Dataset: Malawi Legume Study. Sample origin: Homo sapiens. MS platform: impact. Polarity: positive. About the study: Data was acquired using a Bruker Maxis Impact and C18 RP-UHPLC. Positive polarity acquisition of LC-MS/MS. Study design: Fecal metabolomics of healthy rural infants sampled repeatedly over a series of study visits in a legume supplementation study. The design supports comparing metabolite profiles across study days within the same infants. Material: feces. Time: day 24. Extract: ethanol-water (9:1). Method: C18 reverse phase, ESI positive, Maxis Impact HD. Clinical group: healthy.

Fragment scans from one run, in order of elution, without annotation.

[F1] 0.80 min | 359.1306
LARGE, above 20% of base peak: 83.085 180.070. SMALL, below 20%: 290.058 180.016 298.151 136.934 180.042 217.962 95.088 272.941 219.128 267.094 336.092 343.035.

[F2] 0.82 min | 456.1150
LARGE, above 20% of base peak: 433.102 188.986 351.022 171.963 189.970 268.946 135.937. SMALL, below 20%: 284.913 204.957 367.000 434.104 153.949 272.054 311.035.

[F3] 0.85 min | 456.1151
LARGE, above 20% of base peak: 433.096 170.977 351.021 268.943 188.987 456.120 153.949 152.966 186.950 189.977 451.120 135.937. SMALL, below 20%: 328.797 286.914.

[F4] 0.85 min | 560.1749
LARGE, above 20% of base peak: 202.053 381.114 220.062 122.095. SMALL, below 20%: 203.054 382.117 204.051 512.071 383.114 197.097 83.087 188.982 123.100 301.154.

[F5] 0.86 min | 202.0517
LARGE, above 20% of base peak: 122.094 202.052 140.105. SMALL, below 20%: 119.973 74.975 123.096 189.024 137.984 156.979.

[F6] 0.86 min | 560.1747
LARGE, above 20% of base peak: 202.052 122.093 220.062 381.114. SMALL, below 20%: 203.055 140.103 382.115 83.086 119.974 301.153 388.121 387.106 512.074 204.045.

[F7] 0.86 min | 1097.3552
LARGE, above 20% of base peak: 381.113 202.051 560.173. SMALL, below 20%: 220.063 562.177 561.178 739.238 203.055 382.118 383.112 204.048 741.239 740.225 301.156.

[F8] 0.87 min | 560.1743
LARGE, above 20% of base peak: 202.051 381.112 220.065 122.095. SMALL, below 20%: 203.056 346.076 382.115 83.086 301.165 398.084 199.087 204.049 119.971 334.063.

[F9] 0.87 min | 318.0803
LARGE, above 20% of base peak: 272.046 295.065 290.063 254.042 313.075 172.042 135.937. SMALL, below 20%: 293.022 236.029 158.069 273.052 254.012 150.072 170.027.

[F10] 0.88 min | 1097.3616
LARGE, above 20% of base peak: 381.114 202.052 560.176 739.233. SMALL, below 20%: 382.117 220.063 562.184 561.175 562.155 578.168 203.056 122.093 411.093 577.966.

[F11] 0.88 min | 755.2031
LARGE, above 20% of base peak: 594.151 100.112 595.147 170.977 351.019 268.941 576.146 224.034. SMALL, below 20%: 433.096 250.933 270.934 353.012 596.148 432.118.

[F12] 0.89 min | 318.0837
LARGE, above 20% of base peak: 272.049 295.063 290.062 311.037. SMALL, below 20%: 254.039 313.078 277.055 297.066 236.026 318.086 190.038 213.073 188.002 172.039.

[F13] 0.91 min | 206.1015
LARGE, above 20% of base peak: 188.070 146.059. SMALL, below 20%: 189.074 144.081 159.091 132.080 118.065 145.083 170.065 160.096 142.068 115.056 155.061 117.058.

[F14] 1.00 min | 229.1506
LARGE, above 20% of base peak: 116.068 86.096 181.956 117.073 183.113. SMALL, below 20%: 204.966 163.936 205.013 116.027 215.037 152.020 153.921 155.995 219.061.

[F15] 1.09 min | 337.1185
LARGE, above 20% of base peak: 130.066 205.981 235.948 335.227 274.952 295.019 335.184. SMALL, below 20%: 191.123 224.074 331.228 219.016 253.094 268.081 171.078.

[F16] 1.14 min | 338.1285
LARGE, above 20% of base peak: 130.063. SMALL, below 20%: 131.068 176.071 175.040 207.915 115.083 232.057 278.971 224.075 303.955 162.041 249.125 177.074 294.030.

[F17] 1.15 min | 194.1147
LARGE, above 20% of base peak: 135.046 176.069 117.999 170.913 103.981 127.034 176.982 171.787 188.976 156.974. SMALL, below 20%: 188.947.

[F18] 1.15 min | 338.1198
LARGE, above 20% of base peak: 130.067 176.071 131.072 165.008 224.075 317.910 251.058 151.017 171.960 261.915 192.065 306.970 321.112 289.979.

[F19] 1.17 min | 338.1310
LARGE, above 20% of base peak: 130.065 331.220 207.156 224.079 307.013. SMALL, below 20%: 222.024 248.068 138.050 273.080 328.107 268.926 280.099 167.071 271.116.

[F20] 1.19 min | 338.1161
LARGE, above 20% of base peak: 338.111 130.066. SMALL, below 20%: 316.991 99.038 129.066 336.115 301.903 325.998 199.064 127.009 158.925 219.050 257.952 294.980.

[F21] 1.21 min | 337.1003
LARGE, above 20% of base peak: 130.067 130.031 176.073. SMALL, below 20%: 193.000 334.128 186.076 146.988 151.064 325.112 131.073 262.073 217.004 270.966 137.154.

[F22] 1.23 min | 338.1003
LARGE, above 20% of base peak: 130.065 294.091. SMALL, below 20%: 99.043 277.960 312.043 326.884 235.115 297.056 165.090 305.955 123.090 178.070 224.074 177.057.

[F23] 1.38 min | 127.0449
LARGE, above 20% of base peak: 84.960. SMALL, below 20%: 85.080 82.065.

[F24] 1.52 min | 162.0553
LARGE, above 20% of base peak: 162.058. SMALL, below 20%: 145.050 139.984 140.022 146.999 138.023 144.020 148.026 105.032 116.050 134.064 156.997 133.053 120.047.

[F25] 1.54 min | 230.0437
LARGE, above 20% of base peak: 230.043. SMALL, below 20%: 184.924 170.123 219.960 154.982 159.987 226.049 118.085 219.021 105.936 111.044 203.019 102.970 143.003.

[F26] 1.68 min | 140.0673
LARGE, above 20% of base peak: 140.069. SMALL, below 20%: 129.054 88.024 126.037 131.976 117.972.

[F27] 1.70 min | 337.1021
LARGE, above 20% of base peak: 337.106. SMALL, below 20%: 130.066 201.128 82.949 141.971 313.101 179.019 270.926 194.952 257.016 173.104 263.076 331.199 105.028.

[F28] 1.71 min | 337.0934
LARGE, above 20% of base peak: 130.066. SMALL, below 20%: 109.028 290.948 141.007 327.020 256.867 120.084 214.877 327.802 332.203 279.127 158.142 257.942 321.050.

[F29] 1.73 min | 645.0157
LARGE, above 20% of base peak: 645.009 642.597 522.064 425.352 214.970 337.077 603.264 560.109 602.330 179.008 246.076 312.809 423.104 497.017.

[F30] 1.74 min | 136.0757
LARGE, above 20% of base peak: 136.076 105.035. SMALL, below 20%: 99.004.
